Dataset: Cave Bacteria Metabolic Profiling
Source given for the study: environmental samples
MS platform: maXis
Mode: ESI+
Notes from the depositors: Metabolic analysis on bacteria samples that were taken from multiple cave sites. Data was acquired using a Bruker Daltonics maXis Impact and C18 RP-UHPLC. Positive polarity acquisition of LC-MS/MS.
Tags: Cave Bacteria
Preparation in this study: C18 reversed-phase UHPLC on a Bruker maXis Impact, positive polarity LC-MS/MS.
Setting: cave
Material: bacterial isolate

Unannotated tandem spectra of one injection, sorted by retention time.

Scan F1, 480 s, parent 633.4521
98.062=0.039
125.085=0.035
136.059=0.037
154.989=0.035
177.128=0.035
223.078=0.036
273.967=0.041
301.141=0.146
302.142=0.050
303.120=0.037
305.207=0.035
305.236=0.046
306.263=0.038
321.237=0.043
323.242=0.038
327.227=0.049
331.185=0.035
351.250=0.097
352.260=0.053
353.264=0.099
416.253=0.035
633.452=1.000

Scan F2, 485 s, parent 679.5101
305.242=0.139
327.224=0.055
349.239=0.046
351.249=1.000
352.252=0.204
353.263=0.114

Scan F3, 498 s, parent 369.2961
79.053=0.164
105.065=0.302
106.088=0.147
111.119=0.233
123.079=0.132
135.114=0.225
137.130=0.248
139.112=0.140
173.135=0.140
176.983=0.250
179.033=0.159
183.184=0.257
184.165=0.147
189.121=0.191
196.902=0.135
271.240=0.135
297.276=0.142
325.220=0.164
326.172=0.140
327.226=0.544
328.227=0.213
369.298=1.000

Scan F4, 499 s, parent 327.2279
85.103=0.063
91.055=0.055
107.085=0.084
109.065=0.080
109.102=0.090
120.083=0.062
131.103=0.056
146.071=0.081
147.118=0.071
155.085=0.060
165.120=0.056
201.094=0.056
222.097=0.072
253.195=0.063
255.245=0.058
263.272=0.058
269.188=0.057
284.288=0.061
285.281=0.066
286.282=0.055
325.217=0.061
327.228=1.000

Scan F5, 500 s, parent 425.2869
66.938=0.152
107.087=0.135
113.106=0.131
129.056=0.144
135.118=0.135
137.101=0.137
163.148=0.122
177.065=0.181
189.132=0.152
197.975=0.133
198.997=0.142
204.042=0.133
213.043=0.135
214.075=0.124
229.191=0.122
243.171=0.122
249.096=0.131
287.194=0.131
290.254=0.139
298.106=0.161
335.161=0.122
425.288=1.000

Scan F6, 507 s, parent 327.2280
96.028=0.087
114.036=0.100
143.086=0.123
145.045=0.087
145.104=0.097
148.118=0.120
154.025=0.090
157.094=0.094
165.109=0.128
186.226=0.095
189.107=0.105
191.966=0.102
193.196=0.095
207.129=0.109
209.104=0.112
215.884=0.089
220.878=0.087
234.058=0.094
244.180=0.095
261.893=0.115
282.297=0.089
327.226=1.000

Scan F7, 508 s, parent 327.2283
91.052=0.109
95.088=0.114
107.086=0.107
116.971=0.104
123.079=0.102
128.967=0.102
137.026=0.104
140.069=0.100
157.114=0.109
175.152=0.112
181.089=0.141
184.902=0.107
187.152=0.099
219.097=0.129
230.879=0.159
237.007=0.107
255.067=0.102
256.896=0.107
285.280=0.117
302.127=0.104
325.213=0.109
327.229=1.000

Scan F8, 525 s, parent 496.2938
95.085=0.049
109.104=0.082
112.065=0.064
114.092=0.127
116.072=0.067
132.105=0.074
140.069=0.115
209.222=0.053
209.941=0.059
211.143=0.049
212.000=0.062
259.172=0.057
266.951=0.051
275.918=0.057
287.946=0.052
301.150=0.050
315.191=0.062
363.187=0.076
376.748=0.052
381.198=0.054
441.807=0.056
496.291=1.000

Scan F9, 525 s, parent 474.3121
148.060=0.091
149.043=0.089
156.030=0.086
171.071=0.084
207.136=0.093
225.122=0.086
250.061=0.637
262.843=0.097
297.125=0.081
299.249=0.123
306.123=0.697
306.980=0.081
307.128=0.299
362.187=1.000
363.188=0.439
365.247=0.096
385.198=0.083
418.246=0.390
419.243=0.203
420.258=0.081
456.448=0.084
474.309=0.126

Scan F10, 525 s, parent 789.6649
107.085=0.091
153.064=0.099
192.087=0.100
195.132=0.103
222.105=0.084
265.852=0.100
324.118=0.094
353.222=0.085
357.343=0.097
360.324=0.163
378.301=0.100
384.754=0.088
403.309=0.090
406.325=1.000
406.437=0.102
407.330=0.325
425.739=0.109
458.127=0.090
496.295=0.115
537.476=0.135
543.136=0.138
549.474=0.162

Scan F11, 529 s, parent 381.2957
93.072=0.226
107.088=0.170
109.100=0.470
111.116=0.203
121.012=0.170
121.101=0.165
128.105=0.293
137.135=0.185
140.119=0.172
147.122=0.162
153.175=0.167
163.143=0.234
174.978=0.175
191.151=0.162
214.256=0.216
221.223=0.182
231.175=0.165
257.160=0.185
316.225=0.170
337.157=0.165
338.341=0.296
381.295=1.000

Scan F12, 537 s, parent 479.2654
85.101=0.085
102.063=0.061
122.012=0.073
153.053=0.073
165.050=0.059
173.132=0.059
187.084=0.090
190.901=0.065
193.058=0.059
206.117=0.076
209.147=0.058
226.048=0.085
233.077=0.059
233.156=0.055
266.766=0.070
268.187=0.058
293.194=0.066
308.138=0.058
322.138=0.066
333.264=0.065
404.319=0.056
479.267=1.000

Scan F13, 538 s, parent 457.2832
119.090=0.080
121.100=0.077
124.080=0.084
135.123=0.095
154.988=0.085
166.083=0.123
182.996=0.073
187.073=0.072
192.092=0.089
214.977=0.071
284.274=0.077
289.098=0.363
311.107=0.091
315.113=0.074
343.192=0.075
345.161=0.624
346.159=0.086
372.808=0.079
377.026=0.084
401.223=1.000
402.223=0.377
455.335=0.105

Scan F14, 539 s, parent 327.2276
91.059=0.155
107.085=0.157
111.115=0.115
123.081=0.118
125.096=0.108
132.097=0.106
135.114=0.125
147.077=0.094
148.113=0.108
189.134=0.124
193.163=0.120
197.094=0.106
206.111=0.101
211.881=0.115
217.904=0.098
227.122=0.105
230.870=0.120
242.180=0.099
243.894=0.096
246.917=0.106
284.292=0.106
327.230=1.000

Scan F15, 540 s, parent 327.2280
95.089=0.130
96.088=0.076
97.104=0.100
107.091=0.130
109.100=0.091
116.074=0.100
119.094=0.115
124.087=0.113
125.101=0.094
131.089=0.093
157.064=0.081
163.077=0.078
186.125=0.088
194.112=0.081
197.097=0.110
209.116=0.097
211.150=0.076
225.203=0.093
265.149=0.081
280.070=0.091
325.212=0.144
327.230=1.000

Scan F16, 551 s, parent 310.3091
85.092=0.102
111.081=0.110
116.102=0.167
121.065=0.114
123.116=0.134
130.151=0.104
142.094=0.097
142.121=0.187
143.130=0.100
154.119=0.097
157.098=0.097
164.874=0.095
176.079=0.090
188.875=0.090
196.088=0.112
221.147=0.104
226.183=0.097
230.164=0.097
256.258=0.139
289.283=0.095
293.211=0.099
310.308=1.000

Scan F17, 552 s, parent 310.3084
85.103=0.100
91.057=0.120
93.075=0.106
97.106=0.123
107.083=0.106
109.100=0.091
116.104=0.098
121.052=0.095
123.079=0.098
123.114=0.093
141.022=0.081
151.071=0.081
151.130=0.081
153.059=0.100
155.083=0.088
182.875=0.115
197.075=0.090
218.859=0.081
266.153=0.120
268.290=0.101
275.136=0.096
310.309=1.000

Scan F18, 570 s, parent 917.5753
97.033=0.040
127.039=0.028
138.138=0.024
145.048=0.042
190.901=0.037
207.211=0.026
225.219=0.033
229.157=0.024
284.802=0.023
300.292=0.026
333.239=0.028
369.264=0.113
370.265=0.027
379.240=0.026
387.271=0.092
388.271=0.039
389.351=0.025
401.108=0.023
557.450=0.023
756.527=0.025
873.380=0.025
917.575=1.000

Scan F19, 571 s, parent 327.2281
72.090=0.068
83.050=0.060
91.053=0.059
98.984=0.108
107.086=0.075
109.100=0.068
114.091=0.060
126.970=0.076
150.023=0.059
157.081=0.068
175.152=0.065
178.084=0.062
214.114=0.061
221.138=0.059
223.203=0.054
227.182=0.067
231.127=0.060
237.161=0.058
285.838=0.062
324.326=0.065
325.219=0.061
327.228=1.000

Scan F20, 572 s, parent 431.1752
123.116=0.131
149.024=0.057
177.085=0.055
192.936=0.066
193.058=0.079
201.128=0.054
209.032=0.050
235.151=0.060
257.189=0.050
266.276=0.050
293.177=0.051
322.131=0.058
335.299=0.065
339.335=0.051
361.201=0.050
375.325=0.051
389.199=0.052
393.299=0.080
415.151=0.077
416.149=0.111
429.313=0.152
431.174=1.000

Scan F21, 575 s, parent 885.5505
108.087=0.037
109.098=0.041
127.040=0.032
138.136=0.032
164.002=0.030
177.173=0.031
190.898=0.030
219.939=0.034
223.207=0.036
350.242=0.032
367.250=0.030
369.257=0.030
370.271=0.043
403.005=0.034
473.153=0.046
477.311=0.030
499.147=0.035
662.161=0.031
720.500=0.035
723.498=0.034
881.565=0.032
885.550=1.000

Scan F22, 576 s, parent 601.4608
89.063=0.019
117.089=0.019
137.066=0.021
165.126=0.019
190.902=0.025
194.098=0.022
229.151=0.018
272.150=0.019
273.145=0.022
286.968=0.019
299.115=0.019
301.105=0.024
306.197=0.021
315.268=0.018
388.309=0.020
445.162=0.019
485.309=0.018
485.445=0.021
527.166=0.032
547.433=0.019
558.016=0.020
601.462=1.000

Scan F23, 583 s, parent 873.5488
97.024=0.022
111.117=0.039
118.089=0.024
127.038=0.023
132.987=0.022
137.127=0.022
145.049=0.022
193.193=0.022
218.183=0.023
285.247=0.022
328.952=0.024
347.377=0.023
355.118=0.022
355.243=0.026
370.265=0.024
373.252=0.022
425.362=0.022
431.277=0.022
711.502=0.027
712.502=0.035
822.543=0.022
873.551=1.000

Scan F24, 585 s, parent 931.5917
83.087=0.018
127.039=0.016
165.162=0.015
259.167=0.018
259.206=0.024
341.262=0.016
355.238=0.015
369.262=0.025
371.261=0.015
383.294=0.016
401.284=0.024
417.170=0.016
527.282=0.025
527.316=0.018
563.222=0.019
581.239=0.036
583.359=0.018
693.354=0.020
694.375=0.018
873.551=0.025
929.568=0.023
931.594=1.000

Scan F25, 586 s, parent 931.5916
97.032=0.023
111.115=0.027
125.127=0.023
145.056=0.031
196.980=0.030
215.029=0.023
219.175=0.024
225.215=0.027
259.168=0.045
259.211=0.026
293.160=0.036
312.142=0.023
369.261=0.027
388.278=0.040
415.179=0.023
527.309=0.024
581.228=0.033
582.239=0.029
583.355=0.032
873.554=0.026
929.565=0.034
931.591=1.000

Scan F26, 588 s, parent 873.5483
109.029=0.055
117.053=0.049
121.102=0.059
147.082=0.049
151.098=0.058
161.131=0.051
190.901=0.059
195.004=0.050
257.166=0.056
263.130=0.057
305.147=0.050
367.229=0.073
369.253=0.093
370.268=0.081
373.249=0.057
437.167=0.061
526.212=0.061
637.315=0.054
662.672=0.056
712.408=0.050
867.440=0.066
873.549=1.000

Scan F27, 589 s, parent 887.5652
95.082=0.022
109.025=0.023
111.113=0.025
134.089=0.027
135.067=0.020
145.050=0.021
171.069=0.023
177.117=0.021
179.144=0.021
197.137=0.024
207.217=0.025
223.207=0.027
235.279=0.022
251.123=0.021
268.112=0.020
369.260=0.053
370.263=0.042
594.056=0.021
649.689=0.025
725.516=0.042
830.268=0.023
887.566=1.000

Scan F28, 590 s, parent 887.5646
97.097=0.020
109.029=0.024
111.117=0.024
164.010=0.018
170.057=0.022
190.902=0.018
197.061=0.018
211.208=0.018
249.159=0.019
327.287=0.039
370.263=0.021
427.180=0.018
469.987=0.021
504.978=0.018
589.328=0.019
595.346=0.020
607.391=0.018
622.032=0.025
725.439=0.018
727.432=0.020
885.544=0.032
887.565=1.000

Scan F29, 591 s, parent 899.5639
139.067=0.029
164.002=0.031
233.177=0.036
239.235=0.029
288.202=0.030
311.265=0.030
321.243=0.032
331.242=0.030
345.195=0.029
351.192=0.028
364.958=0.032
368.253=0.030
369.266=0.028
370.292=0.028
373.260=0.031
385.253=0.039
387.274=0.045
388.208=0.031
712.599=0.033
737.503=0.079
840.063=0.031
899.566=1.000

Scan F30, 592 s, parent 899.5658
117.102=0.036
137.096=0.047
190.901=0.030
193.088=0.041
265.178=0.032
267.120=0.033
313.275=0.042
368.264=0.034
370.290=0.035
375.264=0.035
375.938=0.030
387.249=0.034
388.290=0.031
397.755=0.043
425.374=0.030
432.732=0.030
469.345=0.031
738.527=0.047
822.679=0.032
854.591=0.042
869.625=0.032
899.565=1.000

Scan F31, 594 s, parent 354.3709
81.073=0.107
88.077=0.105
97.104=0.124
116.102=0.089
126.061=0.094
130.053=0.100
134.062=0.092
137.133=0.130
167.153=0.095
185.093=0.104
199.159=0.100
209.055=0.104
230.136=0.115
238.135=0.091
269.151=0.095
284.294=0.180
287.234=0.085
310.315=0.092
313.291=0.098
327.386=0.097
352.358=0.144
354.368=1.000

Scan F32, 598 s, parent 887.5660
97.028=0.007
98.986=0.005
123.116=0.007
145.049=0.007
152.153=0.006
300.256=0.010
369.259=0.018
370.264=0.011
387.271=0.013
388.274=0.009
389.313=0.006
571.323=0.006
708.203=0.011
725.518=0.026
726.517=0.013
887.566=1.000

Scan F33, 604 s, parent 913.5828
85.029=0.013
98.033=0.015
111.063=0.012
111.115=0.013
138.141=0.013
145.048=0.011
151.147=0.013
152.161=0.015
173.090=0.011
251.235=0.021
253.242=0.013
259.166=0.012
369.262=0.012
370.317=0.011
371.274=0.012
387.269=0.023
388.268=0.021
397.303=0.011
443.202=0.014
752.524=0.011
811.266=0.012
913.581=1.000

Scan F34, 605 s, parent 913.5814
97.030=0.017
97.107=0.013
109.102=0.014
110.962=0.011
111.113=0.012
127.037=0.016
170.968=0.011
180.966=0.013
196.049=0.011
225.216=0.021
226.227=0.011
321.233=0.011
369.276=0.015
370.255=0.021
371.263=0.012
387.273=0.016
388.276=0.033
401.216=0.012
751.532=0.016
779.527=0.014
801.096=0.016
913.581=1.000

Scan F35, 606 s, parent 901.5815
47.006=0.020
86.031=0.019
95.091=0.018
111.117=0.017
152.146=0.017
225.215=0.016
286.884=0.017
313.288=0.022
353.143=0.017
388.274=0.031
404.188=0.022
413.298=0.024
455.243=0.016
647.037=0.016
721.494=0.018
739.520=0.024
740.518=0.016
752.379=0.018
846.042=0.021
873.599=0.016
899.563=0.068
901.581=1.000

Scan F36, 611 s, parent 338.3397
86.061=0.280
88.074=0.246
93.071=0.239
95.068=0.269
95.085=0.283
97.065=0.347
100.074=0.249
102.093=0.407
107.085=0.364
109.098=0.249
114.093=0.222
125.103=0.313
133.094=0.269
170.189=0.263
176.150=0.232
185.140=0.229
189.169=0.239
214.216=0.219
261.221=0.269
265.728=0.263
291.230=0.219
338.342=1.000

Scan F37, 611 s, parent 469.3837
61.977=0.057
113.097=0.047
118.066=0.064
126.137=0.058
132.098=0.049
136.074=0.044
180.990=0.053
215.884=0.047
233.132=0.058
257.240=0.051
266.241=0.045
301.164=0.051
305.165=0.044
330.172=0.053
341.170=0.051
384.816=0.050
387.977=0.047
409.379=0.047
466.520=0.073
467.311=0.065
467.542=0.051
469.383=1.000

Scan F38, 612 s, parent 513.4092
101.075=0.076
136.023=0.085
137.131=0.078
157.029=0.077
159.114=0.081
178.108=0.065
193.998=0.074
195.107=0.076
243.121=0.168
303.218=0.089
308.832=0.095
334.234=0.094
349.236=0.072
426.798=0.071
458.369=0.069
469.328=0.071
478.393=0.072
510.325=0.069
510.577=0.077
511.248=0.067
511.388=0.077
513.412=1.000

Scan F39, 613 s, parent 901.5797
97.028=0.006
113.125=0.007
115.070=0.006
153.049=0.006
225.225=0.011
226.223=0.009
313.270=0.006
351.239=0.006
369.260=0.019
370.266=0.020
387.271=0.012
388.273=0.013
389.276=0.007
573.325=0.006
590.476=0.006
681.641=0.006
739.528=0.010
740.537=0.020
843.233=0.006
880.998=0.006
897.881=0.006
901.580=1.000

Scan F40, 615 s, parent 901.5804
109.023=0.008
122.110=0.009
123.123=0.010
137.133=0.008
145.049=0.008
173.116=0.008
225.217=0.008
310.245=0.008
351.263=0.009
369.262=0.016
387.269=0.009
388.278=0.012
389.273=0.011
395.273=0.008
485.229=0.010
739.524=0.024
740.535=0.008
752.585=0.008
767.264=0.009
842.321=0.009
872.557=0.008
901.580=1.000

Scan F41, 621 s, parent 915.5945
82.072=0.040
109.102=0.027
111.119=0.029
125.141=0.020
127.033=0.022
138.141=0.022
145.052=0.021
184.067=0.024
226.234=0.023
369.256=0.023
369.299=0.025
395.258=0.026
445.180=0.023
503.229=0.028
512.321=0.021
553.370=0.021
571.299=0.020
630.479=0.022
714.565=0.023
753.545=0.041
913.589=0.048
915.595=1.000

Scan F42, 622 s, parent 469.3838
84.041=0.040
109.102=0.049
146.968=0.055
163.118=0.043
170.091=0.047
172.077=0.059
176.156=0.050
177.131=0.060
184.146=0.046
191.069=0.041
193.044=0.045
243.212=0.043
292.126=0.046
299.267=0.051
327.332=0.042
366.182=0.061
397.324=0.055
423.405=0.043
443.977=0.053
466.541=0.041
467.299=0.060
469.382=1.000

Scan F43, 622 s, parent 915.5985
81.074=0.026
86.066=0.023
109.028=0.026
123.121=0.019
145.047=0.046
226.215=0.019
292.041=0.019
327.297=0.018
370.265=0.018
371.259=0.017
387.275=0.028
387.320=0.018
388.285=0.018
395.744=0.021
511.334=0.025
552.518=0.020
753.558=0.031
769.669=0.018
898.836=0.020
912.145=0.021
913.573=0.077
915.599=1.000

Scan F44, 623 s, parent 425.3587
93.055=0.073
109.063=0.083
127.112=0.087
160.987=0.089
170.018=0.108
170.997=0.090
171.077=0.092
181.070=0.108
184.124=0.073
199.148=0.086
245.118=0.075
253.125=0.079
262.167=0.085
291.200=0.094
311.156=0.086
347.052=0.076
352.151=0.082
364.257=0.073
365.035=0.110
393.127=0.075
422.318=0.121
425.358=1.000

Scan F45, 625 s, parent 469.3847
95.085=0.057
136.060=0.048
148.086=0.047
164.999=0.050
169.084=0.036
181.078=0.075
181.100=0.043
257.087=0.047
259.099=0.041
270.255=0.039
283.126=0.038
289.056=0.038
297.128=0.038
299.076=0.040
304.194=0.035
323.285=0.044
397.379=0.043
451.265=0.037
466.491=0.044
466.535=0.064
467.544=0.040
469.385=1.000

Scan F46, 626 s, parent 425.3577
101.071=0.064
111.119=0.064
123.123=0.080
135.116=0.063
168.000=0.076
174.992=0.063
176.996=0.120
177.128=0.067
180.947=0.065
185.007=0.064
213.049=0.066
233.117=0.071
235.215=0.070
241.040=0.060
266.134=0.068
269.109=0.079
274.744=0.092
342.192=0.070
349.181=0.068
368.331=0.067
422.307=0.064
425.357=1.000

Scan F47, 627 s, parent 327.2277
93.088=0.062
109.102=0.066
135.120=0.051
141.048=0.056
142.158=0.061
143.082=0.064
147.116=0.062
149.145=0.068
166.071=0.046
170.156=0.059
175.984=0.046
176.056=0.058
192.870=0.058
204.150=0.053
212.078=0.048
213.886=0.048
215.143=0.052
232.856=0.052
238.879=0.087
240.867=0.049
325.219=0.113
327.227=1.000

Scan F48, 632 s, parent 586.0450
125.994=0.088
188.151=0.079
217.195=0.080
248.917=0.072
252.180=0.090
254.969=0.104
269.993=0.079
289.993=0.093
290.917=0.072
349.953=0.075
354.950=0.080
392.020=0.084
411.978=0.094
455.980=0.083
475.991=0.145
526.395=0.098
539.404=0.079
540.995=0.091
558.014=1.000
559.020=0.175
560.018=0.091
586.046=0.462

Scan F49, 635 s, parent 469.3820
98.102=0.069
120.079=0.058
133.102=0.116
136.123=0.058
137.134=0.047
140.982=0.061
192.073=0.050
195.118=0.052
199.146=0.057
214.893=0.063
215.184=0.050
287.176=0.080
291.268=0.064
299.074=0.046
344.225=0.056
344.328=0.059
384.321=0.057
405.232=0.061
415.427=0.048
466.544=0.067
467.260=0.050
469.381=1.000

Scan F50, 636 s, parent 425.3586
97.098=0.117
107.081=0.081
109.099=0.100
114.096=0.105
125.989=0.100
183.179=0.094
184.991=0.092
195.049=0.089
197.139=0.116
199.019=0.081
219.068=0.086
231.142=0.130
271.158=0.089
284.110=0.095
295.120=0.083
311.283=0.078
320.183=0.092
343.189=0.089
353.133=0.083
385.199=0.098
423.244=0.092
425.360=1.000

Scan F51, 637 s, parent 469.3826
104.973=0.067
124.089=0.079
127.112=0.067
172.096=0.074
175.058=0.081
176.119=0.070
177.141=0.061
184.135=0.062
189.050=0.068
215.112=0.069
226.021=0.080
269.103=0.062
270.232=0.067
287.173=0.117
323.239=0.086
430.185=0.094
441.318=0.065
449.211=0.061
466.337=0.076
467.413=0.067
467.534=0.099
469.384=1.000

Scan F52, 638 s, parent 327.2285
98.964=0.089
104.081=0.091
115.962=0.093
131.085=0.087
139.112=0.108
141.067=0.106
153.050=0.091
201.089=0.087
215.890=0.110
220.867=0.108
222.874=0.096
230.866=0.125
233.899=0.126
235.895=0.086
243.887=0.144
258.179=0.091
261.891=0.087
262.895=0.165
266.154=0.092
294.176=0.086
325.211=0.244
327.230=1.000

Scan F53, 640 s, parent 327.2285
83.085=0.066
105.067=0.052
128.964=0.049
132.104=0.050
163.146=0.048
171.124=0.056
202.866=0.052
215.889=0.077
217.887=0.048
223.860=0.050
226.102=0.055
233.897=0.125
240.880=0.074
243.883=0.066
251.181=0.049
256.255=0.049
270.942=0.053
283.230=0.049
307.294=0.048
325.184=0.056
325.212=0.080
327.229=1.000

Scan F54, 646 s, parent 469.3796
90.985=0.051
104.973=0.068
120.079=0.047
122.073=0.050
130.996=0.052
197.006=0.049
225.132=0.055
226.093=0.047
228.993=0.048
235.048=0.059
287.174=0.135
288.165=0.085
293.225=0.054
317.065=0.049
319.295=0.045
329.174=0.045
329.935=0.045
378.967=0.047
391.391=0.048
466.537=0.091
467.329=0.052
469.382=1.000

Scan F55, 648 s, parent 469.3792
104.967=0.065
117.982=0.069
120.083=0.060
140.066=0.066
165.981=0.062
167.038=0.057
168.872=0.059
170.992=0.068
173.991=0.061
183.069=0.067
184.986=0.085
231.034=0.057
287.175=0.343
288.172=0.056
294.981=0.058
300.134=0.061
336.185=0.084
357.183=0.057
376.957=0.062
451.169=0.057
466.541=0.087
469.384=1.000

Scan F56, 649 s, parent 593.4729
130.049=0.101
132.106=0.131
146.064=0.161
170.026=0.103
177.083=0.107
177.176=0.115
187.141=0.103
256.164=0.101
257.993=0.103
265.250=0.181
274.135=0.109
284.929=0.111
291.988=0.117
298.903=0.103
311.220=0.141
313.226=0.115
327.209=0.181
349.192=0.109
401.213=0.121
413.194=0.119
591.442=0.103
593.472=1.000

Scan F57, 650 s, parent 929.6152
85.026=0.027
97.028=0.024
125.134=0.029
146.054=0.029
221.221=0.026
226.126=0.026
239.234=0.021
363.033=0.021
373.169=0.023
383.276=0.046
398.288=0.022
445.185=0.020
482.787=0.022
547.807=0.028
585.475=0.021
593.433=0.021
593.482=0.029
767.572=0.033
789.477=0.021
884.746=0.027
926.787=0.021
929.616=1.000

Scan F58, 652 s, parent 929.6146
85.030=0.023
145.064=0.020
151.150=0.018
165.168=0.020
188.105=0.020
225.221=0.019
235.243=0.021
314.282=0.021
340.140=0.018
370.276=0.021
383.272=0.018
397.287=0.035
404.300=0.020
420.291=0.019
449.127=0.018
471.222=0.018
475.751=0.023
476.423=0.029
604.667=0.017
767.551=0.022
787.083=0.020
929.615=1.000

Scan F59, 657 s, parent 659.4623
91.053=0.075
99.117=0.098
132.102=0.079
148.091=0.081
152.159=0.066
159.001=0.079
178.964=0.070
248.222=0.073
279.017=0.094
291.282=0.074
293.201=0.065
301.272=0.068
323.153=0.065
343.216=0.066
354.206=0.065
439.203=0.066
451.114=0.068
465.102=0.072
593.472=0.169
594.488=0.105
633.289=0.070
659.465=1.000

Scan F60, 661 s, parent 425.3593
101.069=0.140
118.981=0.141
152.996=0.158
170.993=0.202
171.035=0.157
174.990=0.247
177.006=0.181
177.988=0.137
184.986=0.140
186.981=0.192
187.006=0.124
187.029=0.213
189.005=0.147
198.999=0.181
199.024=0.162
202.029=0.153
203.026=0.178
245.085=0.148
341.198=0.367
359.212=0.186
377.223=0.178
425.358=1.000

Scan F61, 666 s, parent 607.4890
163.070=0.173
177.128=0.252
184.894=0.192
214.086=0.221
218.075=0.196
227.054=0.186
254.890=0.164
257.154=0.164
271.135=0.183
322.832=0.208
325.351=0.173
329.235=0.189
350.270=0.161
361.036=0.173
365.130=0.167
393.147=0.167
395.057=0.227
401.209=0.164
441.259=0.227
516.443=0.164
605.446=0.262
607.488=1.000

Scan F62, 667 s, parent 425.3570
117.959=0.135
118.967=0.184
139.007=0.174
142.996=0.114
153.021=0.240
157.014=0.112
169.037=0.169
170.993=0.271
171.020=0.125
173.007=0.165
174.988=0.242
176.988=0.169
183.055=0.169
185.012=0.272
189.006=0.279
191.000=0.167
195.067=0.156
199.025=0.209
200.999=0.143
255.093=0.135
341.202=0.231
425.359=1.000

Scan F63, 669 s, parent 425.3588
130.999=0.315
141.002=0.252
155.016=0.242
158.972=0.202
158.997=0.290
160.998=0.274
170.996=0.419
172.994=0.381
173.006=0.206
174.992=0.387
179.012=0.272
181.050=0.206
185.013=0.194
189.005=0.329
195.066=0.284
199.026=0.452
200.997=0.206
201.021=0.214
203.024=0.224
227.060=0.208
243.080=0.188
425.359=1.000
